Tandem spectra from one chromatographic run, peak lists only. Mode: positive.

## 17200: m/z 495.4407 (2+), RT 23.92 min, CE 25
mz           I
81.0701      59
83.0856      58
85.1016      100
90.9770      117
95.0859      141
109.1014     109
183.1744     81
214.4932     64
282.9044     47
318.7926     144
319.7978     47
336.8021     223
377.8409     59
383.1393     155
395.8518     48
436.8918     75
439.2033     335
495.4394     1000

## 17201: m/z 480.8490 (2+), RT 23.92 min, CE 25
mz           I
80.9482      115
90.9769      597
95.0854      85
123.0805     69
143.1182     50
194.9336     88
220.9340     272
220.9546     54
262.9221     265
282.9042     1000
300.9148     274
323.9309     91
350.8921     722
362.8836     59
380.8969     53
412.8611     230
414.7344     50
430.8723     81

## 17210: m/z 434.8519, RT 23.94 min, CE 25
mz           I
80.9483      293
90.9770      943
106.9507     94
158.9636     95
163.1330     110
220.9343     1000
236.9279     113
288.9221     402
298.8627     98
352.8572     109
366.8697     165

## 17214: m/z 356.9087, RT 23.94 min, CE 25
mz           I
80.9480      29
90.9769      597
158.9635     41
220.9340     1000
288.9213     426
328.8622     41

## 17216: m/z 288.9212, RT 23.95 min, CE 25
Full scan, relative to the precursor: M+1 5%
mz           I
90.9769      1000
220.9339     580

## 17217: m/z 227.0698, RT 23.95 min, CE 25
mz           I
84.9600      354
90.9769      1000
95.0855      21
102.9704     59
120.9807     21
125.0959     30
125.9861     173
143.9965     279
145.0165     21
158.9637     164
162.0070     46
163.0272     91
167.0127     59
186.0431     37
189.1115     27
191.1060     27

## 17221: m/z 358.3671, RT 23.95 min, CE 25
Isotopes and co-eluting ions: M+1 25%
mz           I
80.9483      20
82.9450      11
90.9770      93
116.0529     16
161.0184     12
168.9634     25
170.9568     15
214.1652     13
214.1847     16
220.9336     32
221.9379     20
222.9361     11
229.9737     11
248.9447     11
298.8769     72
298.9152     14
339.9044     10
358.3674     1000

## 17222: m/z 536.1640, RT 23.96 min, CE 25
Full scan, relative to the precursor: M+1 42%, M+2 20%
mz           I
80.9485      63
90.9769      302
149.0447     53
167.0549     204
220.9343     48
223.0635     82
239.0949     58
262.9215     151
281.0502     112
299.0611     1000
330.8436     213
344.9003     44
344.9750     94
359.0272     142
415.0359     237
467.8195     135
489.8071     46
503.1053     77

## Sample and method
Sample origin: Homo sapiens
MS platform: ABI Sciex 6600 TripleTOF
Strain: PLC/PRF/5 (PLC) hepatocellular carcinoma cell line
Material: Cultured cells
Genotype: circLARP2 knockout
Run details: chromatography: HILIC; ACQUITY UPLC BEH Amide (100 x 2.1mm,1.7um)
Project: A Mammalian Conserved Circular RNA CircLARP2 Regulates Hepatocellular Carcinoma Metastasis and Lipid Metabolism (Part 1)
